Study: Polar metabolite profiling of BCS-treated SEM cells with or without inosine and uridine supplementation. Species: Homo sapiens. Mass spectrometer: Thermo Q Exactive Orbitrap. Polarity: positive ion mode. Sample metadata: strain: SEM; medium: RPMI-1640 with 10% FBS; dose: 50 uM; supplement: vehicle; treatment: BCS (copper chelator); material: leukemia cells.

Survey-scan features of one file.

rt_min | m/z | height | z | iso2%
7.53 | 688.112 | 3.2e5 | - | -
7.53 | 156.077 | 3.1e5 | - | -
7.53 | 441.131 | 2.4e5 | - | -
7.53 | 258.060 | 2.4e5 | - | -
7.53 | 79.228 | 2.3e5 | - | -
7.53 | 291.051 | 1.9e5 | - | -
7.53 | 152.047 | 1.8e5 | - | -
7.53 | 213.087 | 1.8e5 | - | -
7.53 | 207.061 | 1.6e5 | - | -
7.55 | 231.047 | 5.1e5 | - | -
7.55 | 258.091 | 4.8e5 | - | -
7.55 | 284.106 | 4.5e5 | - | -
7.55 | 405.208 | 4.1e5 | - | -
7.55 | 433.094 | 3.5e5 | - | -
7.55 | 226.092 | 3.5e5 | - | -
7.55 | 258.002 | 3.4e5 | - | -
7.55 | 258.132 | 3.3e5 | - | -
7.55 | 331.046 | 2.6e5 | - | -
7.55 | 168.069 | 2.5e5 | - | -
7.55 | 402.132 | 2.4e5 | - | -
7.55 | 366.139 | 2.0e5 | - | -
7.55 | 195.061 | 2.0e5 | - | -
7.55 | 303.069 | 1.8e5 | - | -
7.57 | 236.076 | 7.6e5 | - | -
7.57 | 203.055 | 7.3e5 | - | -
7.57 | 144.029 | 7.1e5 | - | -
7.57 | 143.034 | 5.3e5 | - | -
7.57 | 215.055 | 4.2e5 | - | -
7.57 | 125.023 | 3.7e5 | - | -
7.57 | 162.040 | 3.4e5 | - | -
7.57 | 274.103 | 3.2e5 | - | -
7.57 | 428.139 | 3.0e5 | - | -
7.57 | 227.055 | 3.0e5 | - | -
7.57 | 258.217 | 2.8e5 | - | -
7.57 | 458.122 | 2.7e5 | - | -
7.57 | 265.066 | 2.6e5 | - | -
7.57 | 197.056 | 2.6e5 | - | -
7.57 | 664.056 | 2.4e5 | - | -
7.57 | 71.073 | 2.4e5 | - | -
7.57 | 216.086 | 2.3e5 | - | -
7.57 | 311.116 | 2.3e5 | - | -
7.57 | 129.102 | 2.1e5 | - | -
7.57 | 340.087 | 1.7e5 | - | -
7.57 | 147.065 | 1.7e5 | - | -
7.57 | 136.039 | 1.6e5 | - | -
7.57 | 249.061 | 1.4e5 | - | -
7.59 | 342.102 | 8.6e5 | - | -
7.59 | 202.035 | 7.9e5 | - | -
7.59 | 128.034 | 6.1e5 | - | -
7.59 | 721.053 | 6.1e5 | - | -
7.59 | 432.143 | 5.3e5 | - | -
7.59 | 133.073 | 5.2e5 | - | -
7.59 | 239.139 | 4.6e5 | - | -
7.59 | 344.040 | 4.5e5 | - | -
7.59 | 227.183 | 3.3e5 | - | -
7.59 | 204.050 | 3.3e5 | - | -
7.59 | 119.085 | 3.1e5 | - | -
7.59 | 176.055 | 3.0e5 | - | -
7.59 | 656.068 | 2.7e5 | - | -
7.59 | 162.076 | 2.7e5 | - | -
7.59 | 211.064 | 2.6e5 | - | -
7.59 | 79.007 | 2.5e5 | - | -
7.59 | 185.044 | 2.5e5 | - | -
7.59 | 338.087 | 2.5e5 | - | -
7.59 | 304.113 | 2.5e5 | - | -
7.59 | 118.050 | 2.3e5 | - | -
7.59 | 201.039 | 2.0e5 | - | -
7.59 | 256.103 | 2.0e5 | - | -
7.59 | 123.044 | 1.9e5 | - | -
7.59 | 400.253 | 1.9e5 | - | -
7.59 | 329.047 | 1.8e5 | - | -
7.59 | 420.318 | 1.8e5 | - | -
7.59 | 365.106 | 1.6e5 | - | -
7.59 | 230.175 | 1.5e5 | - | -
7.59 | 78.785 | 1.4e5 | - | -
7.59 | 119.082 | 1.3e5 | - | -
7.61 | 283.049 | 8.3e5 | - | -
7.61 | 395.046 | 6.8e5 | - | -
7.61 | 389.055 | 5.8e5 | - | -
7.61 | 552.059 | 5.6e5 | - | -
7.61 | 173.044 | 5.5e5 | - | -
7.61 | 312.092 | 5.4e5 | - | -
7.61 | 253.091 | 5.1e5 | - | -
7.61 | 607.058 | 4.8e5 | - | -
7.61 | 415.084 | 4.3e5 | - | -
7.61 | 132.057 | 3.8e5 | - | -
7.61 | 553.058 | 3.8e5 | - | -
7.61 | 124.073 | 3.6e5 | - | -
7.61 | 286.113 | 3.3e5 | - | -
7.61 | 79.229 | 3.3e5 | - | -
7.61 | 246.069 | 3.3e5 | - | -
7.61 | 662.059 | 3.2e5 | - | -
7.61 | 217.070 | 2.8e5 | - | -
7.61 | 238.092 | 2.8e5 | - | -
7.61 | 363.032 | 2.7e5 | - | -
7.61 | 131.034 | 2.7e5 | - | -
7.61 | 405.099 | 2.6e5 | - | -
7.61 | 398.128 | 2.3e5 | - | -
7.61 | 183.029 | 2.3e5 | - | -
7.61 | 198.185 | 2.1e5 | - | -
7.61 | 151.039 | 1.8e5 | - | -
7.61 | 445.053 | 1.8e5 | - | -
7.61 | 813.616 | 1.5e5 | - | -
7.63 | 707.074 | 8.7e5 | - | -
7.63 | 503.050 | 7.5e5 | - | -
7.63 | 251.123 | 7.3e5 | - | -
7.63 | 199.060 | 7.2e5 | - | -
7.63 | 268.102 | 5.9e5 | - | -
7.63 | 197.044 | 5.6e5 | - | -
7.63 | 495.062 | 5.6e5 | - | -
7.63 | 375.091 | 4.9e5 | - | -
7.63 | 289.040 | 4.8e5 | - | -
7.63 | 660.062 | 4.8e5 | - | -
7.63 | 658.066 | 4.2e5 | - | -
7.63 | 279.071 | 4.1e5 | - | -
7.63 | 191.055 | 4.1e5 | - | -
7.63 | 142.050 | 3.6e5 | - | -
7.63 | 139.039 | 3.3e5 | - | -
7.63 | 371.041 | 3.3e5 | - | -
7.63 | 358.071 | 3.3e5 | - | -
7.63 | 98.984 | 2.8e5 | - | -
7.63 | 298.112 | 2.8e5 | - | -
7.63 | 550.063 | 2.7e5 | - | -
7.63 | 219.057 | 2.7e5 | - | -
7.63 | 609.057 | 2.6e5 | - | -
7.63 | 603.065 | 2.5e5 | - | -
7.63 | 283.078 | 2.3e5 | - | -
7.63 | 123.100 | 2.2e5 | - | -
7.63 | 234.061 | 2.1e5 | - | -
7.63 | 140.034 | 2.0e5 | - | -
7.63 | 208.170 | 1.8e5 | - | -
7.63 | 123.080 | 1.8e5 | - | -
7.65 | 293.084 | 7.6e5 | - | -
7.65 | 336.325 | 4.8e5 | - | -
7.65 | 337.093 | 4.5e5 | - | -
7.65 | 554.054 | 4.4e5 | - | -
7.65 | 218.066 | 4.4e5 | - | -
7.65 | 204.044 | 3.8e5 | - | -
7.65 | 605.061 | 3.7e5 | - | -
7.65 | 196.064 | 3.2e5 | - | -
7.65 | 317.047 | 2.6e5 | - | -
7.65 | 505.048 | 2.3e5 | - | -
7.65 | 311.108 | 2.3e5 | - | -
7.65 | 415.028 | 2.2e5 | - | -
7.65 | 114.066 | 1.9e5 | - | -
7.65 | 251.076 | 1.9e5 | - | -
7.65 | 239.066 | 1.9e5 | - | -
7.67 | 184.081 | 8.0e5 | - | -
7.67 | 450.047 | 8.0e5 | - | -
7.67 | 276.071 | 7.7e5 | - | -
7.67 | 167.045 | 7.0e5 | - | -
7.67 | 243.050 | 6.8e5 | - | -
7.67 | 166.071 | 5.6e5 | - | -
7.67 | 85.028 | 4.9e5 | - | -
7.67 | 181.037 | 4.8e5 | - | -
7.67 | 275.075 | 4.1e5 | - | -
7.67 | 157.013 | 3.9e5 | - | -
7.67 | 95.013 | 3.7e5 | - | -
7.67 | 335.037 | 3.5e5 | - | -
7.67 | 194.066 | 3.5e5 | - | -
7.67 | 190.071 | 3.5e5 | - | -
7.67 | 309.129 | 3.4e5 | - | -
7.67 | 416.139 | 3.3e5 | - | -
7.67 | 284.097 | 2.7e5 | - | -
7.67 | 79.451 | 2.7e5 | - | -
7.67 | 246.061 | 2.6e5 | - | -
7.67 | 172.024 | 2.6e5 | - | -
7.67 | 167.034 | 2.4e5 | - | -
7.67 | 103.039 | 2.3e5 | - | -
7.67 | 230.046 | 2.2e5 | - | -
7.67 | 548.504 | 2.2e5 | - | -
7.67 | 352.123 | 2.1e5 | - | -
7.67 | 100.039 | 1.9e5 | - | -
7.67 | 315.111 | 1.8e5 | - | -
7.67 | 248.016 | 1.8e5 | - | -
7.67 | 293.010 | 1.7e5 | - | -
7.67 | 143.081 | 1.6e5 | - | -
7.67 | 79.672 | 1.6e5 | - | -
7.69 | 288.055 | 6.0e5 | - | -
7.69 | 276.195 | 5.5e5 | - | -
7.69 | 111.008 | 5.5e5 | - | -
7.69 | 301.052 | 5.2e5 | - | -
7.69 | 409.077 | 4.3e5 | - | -
7.69 | 208.081 | 4.2e5 | - | -
7.69 | 113.023 | 3.7e5 | - | -
7.69 | 219.047 | 3.6e5 | - | -
7.69 | 542.068 | 3.5e5 | - | -
7.69 | 181.049 | 3.0e5 | - | -
7.69 | 228.050 | 2.7e5 | - | -
7.69 | 155.034 | 2.7e5 | - | -
7.69 | 454.118 | 2.6e5 | - | -
7.69 | 430.108 | 2.6e5 | - | -
7.69 | 324.092 | 2.6e5 | - | -
7.69 | 452.044 | 2.6e5 | - | -
7.69 | 146.165 | 2.5e5 | - | -
7.69 | 442.037 | 1.8e5 | - | -
7.69 | 294.100 | 1.7e5 | - | -
7.69 | 176.092 | 1.6e5 | - | -
7.71 | 278.086 | 8.2e5 | - | -
7.71 | 386.128 | 5.0e5 | - | -
7.71 | 414.123 | 4.9e5 | - | -
7.71 | 164.092 | 4.3e5 | - | -
7.71 | 97.028 | 4.1e5 | - | -
7.71 | 264.071 | 2.8e5 | - | -
7.71 | 400.144 | 2.3e5 | - | -
7.71 | 179.055 | 2.2e5 | - | -
7.71 | 249.060 | 2.2e5 | - | -
7.71 | 299.108 | 2.1e5 | - | -
7.71 | 211.169 | 2.0e5 | - | -
7.71 | 282.081 | 1.8e5 | - | -
7.73 | 280.102 | 8.5e5 | - | -
7.73 | 72.081 | 7.7e5 | - | -
7.73 | 225.048 | 6.3e5 | - | -
7.73 | 158.154 | 4.3e5 | - | -
7.73 | 368.099 | 3.3e5 | - | -
7.73 | 214.071 | 2.8e5 | - | -
7.73 | 335.091 | 2.5e5 | - | -
7.73 | 321.079 | 2.4e5 | - | -
7.73 | 426.047 | 2.4e5 | - | -
7.73 | 128.143 | 2.1e5 | - | -
7.73 | 517.120 | 2.0e5 | - | -
7.73 | 258.060 | 1.7e5 | - | -
7.73 | 403.084 | 1.6e5 | - | -
7.75 | 335.081 | 7.9e5 | - | -
7.75 | 196.081 | 4.1e5 | - | -
7.75 | 178.123 | 3.7e5 | - | -
7.75 | 270.148 | 2.9e5 | - | -
7.75 | 345.056 | 2.8e5 | - | -
7.75 | 125.071 | 2.3e5 | - | -
7.75 | 189.196 | 2.2e5 | - | -
7.75 | 178.159 | 2.1e5 | - | -
7.75 | 112.087 | 1.6e5 | - | -
7.76 | 373.054 | 3.4e5 | - | -
7.76 | 188.176 | 3.0e5 | - | -
7.76 | 234.076 | 2.9e5 | - | -
7.76 | 285.104 | 2.5e5 | - | -
7.76 | 559.157 | 1.9e5 | - | -
7.76 | 370.051 | 1.7e5 | - | -
7.76 | 164.143 | 1.7e5 | - | -
7.76 | 396.113 | 1.4e5 | - | -
7.76 | 256.092 | 1.4e5 | - | -
7.76 | 171.055 | 1.3e5 | - | -
7.78 | 248.035 | 7.2e5 | - | -
7.78 | 170.117 | 2.7e5 | - | -
7.78 | 297.092 | 2.3e5 | - | -
7.78 | 198.149 | 2.1e5 | - | -
7.78 | 431.079 | 2.0e5 | - | -
7.78 | 170.065 | 2.0e5 | - | -
7.78 | 763.599 | 1.4e5 | - | -
7.78 | 280.162 | 1.1e5 | - | -
7.80 | 374.130 | 5.5e5 | - | -
7.80 | 250.111 | 2.1e5 | - | -
7.80 | 114.091 | 1.8e5 | - | -
7.82 | 102.128 | 4.6e5 | - | -
7.82 | 154.100 | 4.5e5 | - | -
7.82 | 228.111 | 4.3e5 | - | -
7.82 | 457.303 | 3.2e5 | - | -
7.82 | 339.107 | 2.7e5 | - | -
7.82 | 288.068 | 2.1e5 | - | -
7.82 | 377.202 | 1.3e5 | - | -
7.82 | 286.150 | 9.9e4 | - | -
7.82 | 361.075 | 7.9e4 | - | -
7.84 | 105.110 | 5.5e5 | - | -
7.84 | 173.201 | 2.7e5 | - | -
7.84 | 686.096 | 2.7e5 | - | -
7.84 | 251.185 | 1.7e5 | - | -
7.84 | 445.382 | 1.2e5 | - | -
7.84 | 71.939 | 1.2e5 | - | -
7.84 | 149.060 | 1.0e5 | - | -
7.86 | 419.081 | 5.1e5 | 1 | -
7.86 | 132.102 | 3.4e5 | - | -
7.86 | 73.790 | 2.4e5 | - | -
7.86 | 722.507 | 2.1e5 | - | -
7.86 | 141.999 | 1.9e5 | - | -
7.86 | 151.096 | 1.5e5 | - | -
7.86 | 300.201 | 1.5e5 | - | -
7.86 | 582.988 | 1.3e5 | - | -
7.86 | 384.295 | 9.3e4 | - | -
7.88 | 463.088 | 4.9e5 | - | -
7.88 | 462.361 | 1.9e5 | - | -
7.90 | 136.112 | 3.3e5 | - | -
7.90 | 412.389 | 1.8e5 | - | -
7.90 | 193.159 | 1.7e5 | - | -
7.90 | 229.118 | 1.4e5 | - | -
7.90 | 216.196 | 1.2e5 | - | -
7.90 | 84.508 | 6.8e4 | - | -
7.92 | 150.027 | 1.7e5 | - | -
7.92 | 316.126 | 1.7e5 | - | -
7.92 | 190.050 | 1.6e5 | - | -
7.92 | 444.331 | 1.5e5 | - | -
7.92 | 772.617 | 9.8e4 | - | -
7.92 | 428.384 | 7.9e4 | - | -
7.94 | 461.358 | 6.9e5 | - | -
7.94 | 73.790 | 2.7e5 | - | -
7.94 | 85.052 | 2.0e5 | - | -
7.94 | 480.115 | 1.6e5 | - | -
7.94 | 410.373 | 1.5e5 | - | -
7.94 | 130.123 | 1.5e5 | - | -
7.94 | 95.060 | 1.2e5 | - | -
7.94 | 168.065 | 9.6e4 | - | -
7.96 | 428.036 | 1.7e5 | - | -
7.96 | 281.139 | 1.6e5 | - | -
7.96 | 154.050 | 1.5e5 | - | -
7.96 | 422.337 | 1.5e5 | - | -
7.96 | 151.048 | 1.2e5 | - | -
7.96 | 256.175 | 1.1e5 | - | -
7.96 | 809.520 | 1.1e5 | - | -
7.98 | 130.043 | 6.9e5 | - | -
7.98 | 298.039 | 3.3e5 | - | -
7.98 | 221.003 | 2.7e5 | - | -
7.98 | 130.065 | 2.0e5 | - | -
7.98 | 130.032 | 1.6e5 | - | -
7.98 | 174.128 | 1.4e5 | - | -
7.98 | 796.619 | 1.3e5 | - | -
8.00 | 130.058 | 5.6e5 | - | -
8.00 | 147.122 | 5.4e5 | - | -
8.00 | 253.104 | 4.2e5 | - | -
8.00 | 225.039 | 1.9e5 | - | -
8.00 | 147.058 | 1.8e5 | - | -
8.00 | 169.986 | 1.8e5 | - | -
8.00 | 163.075 | 1.5e5 | - | -
8.00 | 789.128 | 1.2e5 | - | -
8.01 | 190.118 | 2.0e5 | - | -
8.01 | 263.002 | 1.5e5 | - | -
8.01 | 138.091 | 1.3e5 | - | -
8.01 | 125.090 | 1.3e5 | - | -
8.01 | 371.315 | 1.0e5 | - | -
8.03 | 507.126 | 4.1e5 | - | -
8.03 | 85.052 | 4.1e5 | - | -
8.03 | 394.351 | 2.0e5 | - | -
8.03 | 420.318 | 1.5e5 | - | -
8.03 | 242.064 | 1.5e5 | - | -
8.03 | 416.000 | 1.1e5 | - | -
8.05 | 220.081 | 7.3e5 | - | -
8.05 | 398.032 | 5.8e5 | - | -
8.05 | 92.016 | 5.2e5 | - | -
8.05 | 126.017 | 3.7e5 | - | -
8.05 | 361.182 | 3.1e5 | - | -
8.05 | 126.060 | 2.4e5 | - | -
8.05 | 736.099 | 2.1e5 | - | -
8.05 | 285.057 | 1.9e5 | - | -
8.05 | 470.076 | 1.9e5 | - | -
8.05 | 526.431 | 1.4e5 | - | -
8.05 | 75.031 | 1.4e5 | - | -
8.05 | 172.141 | 1.2e5 | - | -
8.07 | 143.049 | 3.2e5 | - | -
8.07 | 376.051 | 2.7e5 | - | -
8.07 | 253.032 | 2.6e5 | - | -
8.07 | 176.067 | 2.1e5 | - | -
8.07 | 449.050 | 1.6e5 | - | -
8.07 | 184.060 | 1.5e5 | - | -
8.07 | 297.081 | 1.4e5 | - | -
8.09 | 773.075 | 7.8e5 | - | -
8.09 | 523.048 | 6.8e5 | - | -
8.09 | 108.011 | 5.4e5 | - | -
8.09 | 365.071 | 4.1e5 | - | -
8.09 | 259.092 | 2.9e5 | - | -
8.09 | 428.139 | 2.4e5 | - | -
8.09 | 147.091 | 2.4e5 | - | -
8.09 | 159.113 | 1.9e5 | - | -
8.09 | 751.092 | 1.9e5 | - | -
8.09 | 482.405 | 1.8e5 | - | -
8.09 | 366.108 | 1.8e5 | - | -
8.09 | 503.062 | 1.7e5 | - | -
8.09 | 295.211 | 1.5e5 | - | -
8.09 | 747.571 | 1.4e5 | - | -
8.09 | 171.040 | 1.3e5 | - | -
8.09 | 747.606 | 1.1e5 | - | -
8.11 | 146.980 | 8.5e5 | - | -
8.11 | 501.066 | 6.2e5 | - | -
8.11 | 127.021 | 4.3e5 | - | -
8.11 | 626.079 | 3.3e5 | - | -
8.11 | 473.119 | 3.1e5 | - | -
8.11 | 387.035 | 3.1e5 | - | -
8.11 | 273.018 | 2.9e5 | - | -
8.11 | 775.071 | 2.6e5 | - | -
8.11 | 301.113 | 2.5e5 | - | -
8.11 | 127.019 | 2.3e5 | - | -
8.11 | 138.055 | 1.9e5 | - | -
8.11 | 487.073 | 1.8e5 | - | -
8.11 | 235.634 | 1.7e5 | - | -
8.11 | 182.081 | 1.4e5 | - | -
8.11 | 127.039 | 1.4e5 | - | -
8.11 | 415.083 | 1.0e5 | - | -
8.13 | 351.055 | 3.7e5 | - | -
8.13 | 274.092 | 2.9e5 | - | -
8.13 | 409.088 | 1.9e5 | - | -
8.13 | 103.955 | 1.7e5 | - | -
8.13 | 861.113 | 1.7e5 | - | -
8.13 | 236.076 | 1.5e5 | - | -
8.13 | 387.053 | 1.4e5 | - | -
8.13 | 238.092 | 1.3e5 | - | -
8.13 | 233.065 | 1.3e5 | - | -
8.13 | 140.034 | 1.2e5 | - | -
8.13 | 222.097 | 1.2e5 | - | -
8.15 | 365.105 | 8.2e5 | - | -
8.15 | 253.091 | 3.4e5 | - | -
8.15 | 204.044 | 3.2e5 | - | -
8.15 | 91.058 | 1.9e5 | - | -
8.15 | 72.044 | 1.8e5 | - | -
